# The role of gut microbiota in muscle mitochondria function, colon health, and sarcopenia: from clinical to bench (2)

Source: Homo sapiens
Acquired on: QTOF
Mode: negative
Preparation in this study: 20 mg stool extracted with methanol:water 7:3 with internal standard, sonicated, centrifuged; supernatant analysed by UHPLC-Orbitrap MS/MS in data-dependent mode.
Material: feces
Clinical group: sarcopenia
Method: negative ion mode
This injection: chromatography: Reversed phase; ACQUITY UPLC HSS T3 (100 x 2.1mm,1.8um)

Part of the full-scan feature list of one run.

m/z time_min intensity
357.122 3.68 1.1e3
259.145 3.68 1.1e3
121.066 3.68 8.3e2
457.988 3.68 7.9e2
131.071 3.68 7.6e2
493.971 3.68 6.3e2
422.021 3.68 6.3e2
431.100 3.68 5.5e2
307.930 3.68 5.3e2
392.098 3.68 5.1e2
429.085 3.68 4.9e2
225.011 3.68 4.8e2
459.992 3.68 4.7e2
277.155 3.68 4.5e2
328.993 3.68 4.3e2
371.107 3.68 3.5e2
352.915 3.68 3.3e2
280.003 3.68 3.2e2
394.113 3.69 1.4e3
223.014 3.69 1.1e3
393.130 3.69 7.8e2
385.908 3.69 5.6e2
187.038 3.69 4.4e2
312.124 3.69 4.1e2
290.928 3.69 3.9e2
179.035 3.69 3.9e2
301.975 3.69 2.8e2
247.058 3.69 1.1e3
659.217 3.69 6.0e2
309.927 3.69 4.1e2
387.905 3.69 3.4e2
299.001 3.69 3.3e2
263.024 3.69 2.5e2
482.191 3.70 2.8e2
540.302 3.71 5.5e2
287.925 3.71 4.8e2
629.207 3.72 1.3e3
170.884 3.72 4.5e2
615.125 3.72 3.0e2
209.949 3.73 9.1e2
375.109 3.73 3.7e2
575.118 3.73 3.7e2
271.948 3.73 3.5e2
321.906 3.73 3.2e2
577.133 3.74 1.2e3
281.248 3.74 7.5e2
642.144 3.74 4.2e2
254.948 3.74 3.1e2
127.871 3.74 5.2e2
431.098 3.74 4.7e2
168.888 3.74 4.5e2
103.040 3.75 4.9e2
183.103 3.76 1.2e3
504.221 3.76 7.1e2
531.240 3.76 5.7e2
269.951 3.76 5.0e2
164.071 3.76 4.4e2
309.134 3.77 7.4e2
365.160 3.77 5.7e2
436.013 3.77 4.1e2
243.896 3.77 4.1e2
374.145 3.77 4.0e2
527.319 3.77 3.1e2
291.989 3.77 3.0e2
173.082 3.78 1.5e3
219.978 3.78 1.4e3
157.087 3.78 9.1e2
400.037 3.78 6.3e2
133.032 3.78 3.0e2
185.875 3.78 2.7e2
539.321 3.79 8.6e2
515.277 3.79 7.3e2
542.296 3.79 5.6e2
97.960 3.79 3.0e2
145.862 3.79 2.7e2
244.064 3.79 1.2e3
347.150 3.79 7.6e2
195.933 3.79 6.5e2
201.888 3.79 5.4e2
288.124 3.79 4.6e2
435.092 3.79 4.6e2
181.839 3.79 3.4e2
225.928 3.80 1.1e3
220.846 3.81 4.7e2
187.862 3.81 3.9e2
166.866 3.81 3.5e2
201.025 3.82 2.8e2
141.017 3.83 5.8e2
393.893 3.83 2.8e2
225.076 3.84 1.1e3
192.958 3.84 7.6e2
505.209 3.84 6.4e2
599.340 3.84 4.7e2
217.852 3.84 3.7e2
184.882 3.84 3.6e2
203.129 3.84 3.4e2
256.822 3.84 3.1e2
203.832 3.85 5.0e2
285.170 3.85 4.7e2
225.113 3.85 4.1e2
503.190 3.85 4.1e2
258.818 3.85 2.9e2
328.118 3.86 9.2e2
240.051 3.86 5.7e2
544.257 3.86 5.4e2
243.898 3.86 5.3e2
198.907 3.86 4.8e2
347.115 3.88 3.9e2
983.991 3.89 3.0e2
213.113 3.89 3.5e2
171.103 3.89 3.4e2
350.160 3.90 9.3e2
217.108 3.91 8.5e2
349.941 3.91 6.0e2
167.036 3.92 1.2e3
351.157 3.92 9.5e2
247.059 3.92 8.9e2
333.098 3.92 4.8e2
265.998 3.93 9.9e2
263.024 3.93 6.4e2
385.907 3.93 5.1e2
323.044 3.93 4.0e2
459.977 3.93 3.0e2
467.032 3.94 1.0e3
328.993 3.94 8.2e2
93.035 3.94 6.2e2
225.012 3.94 6.0e2
586.068 3.94 5.4e2
716.154 3.94 4.9e2
300.972 3.94 4.8e2
238.980 3.94 3.8e2
610.113 3.94 3.4e2
432.060 3.94 1.4e3
187.037 3.94 1.3e3
135.046 3.94 1.3e3
201.802 3.94 1.3e3
474.024 3.94 1.1e3
92.027 3.94 1.0e3
323.901 3.94 8.7e2
307.118 3.94 8.7e2
369.067 3.94 7.5e2
386.045 3.94 7.2e2
398.022 3.94 5.9e2
158.847 3.94 5.6e2
405.042 3.94 5.4e2
147.045 3.94 5.3e2
193.816 3.94 5.2e2
301.975 3.94 4.8e2
429.085 3.94 4.7e2
392.098 3.94 4.1e2
372.879 3.94 3.6e2
370.113 3.94 3.5e2
354.913 3.94 3.4e2
198.808 3.94 3.2e2
91.056 3.94 3.2e2
287.056 3.95 8.1e2
290.928 3.95 6.9e2
292.925 3.95 5.0e2
370.882 3.95 4.4e2
675.240 3.96 1.5e3
285.040 3.96 3.4e2
393.893 3.96 3.3e2
579.169 3.97 6.4e2
443.205 3.97 3.1e2
545.155 3.98 1.3e3
227.144 3.98 7.3e2
997.379 3.98 5.8e2
322.133 3.98 5.7e2
283.155 3.98 3.0e2
652.032 3.99 1.4e3
607.145 3.99 1.3e3
630.100 3.99 7.4e2
215.129 3.99 6.5e2
245.154 3.99 5.7e2
547.153 3.99 5.1e2
601.188 3.99 4.5e2
500.216 3.99 9.1e2
569.199 3.99 9.0e2
345.133 3.99 5.6e2
666.256 3.99 4.9e2
408.128 4.00 6.4e2
315.124 4.00 4.8e2
381.109 4.00 4.3e2
223.061 4.01 1.3e3
241.048 4.01 6.6e2
214.030 4.01 5.3e2
314.060 4.01 5.1e2
327.123 4.01 4.9e2
276.020 4.01 4.6e2
347.150 4.02 1.1e3
238.074 4.02 7.0e2
248.092 4.02 6.7e2
298.946 4.02 5.3e2
305.150 4.02 5.3e2
363.119 4.02 4.8e2
320.906 4.02 4.1e2
271.155 4.02 3.6e2
300.123 4.03 1.4e3
137.025 4.03 7.7e2
237.113 4.03 5.1e2
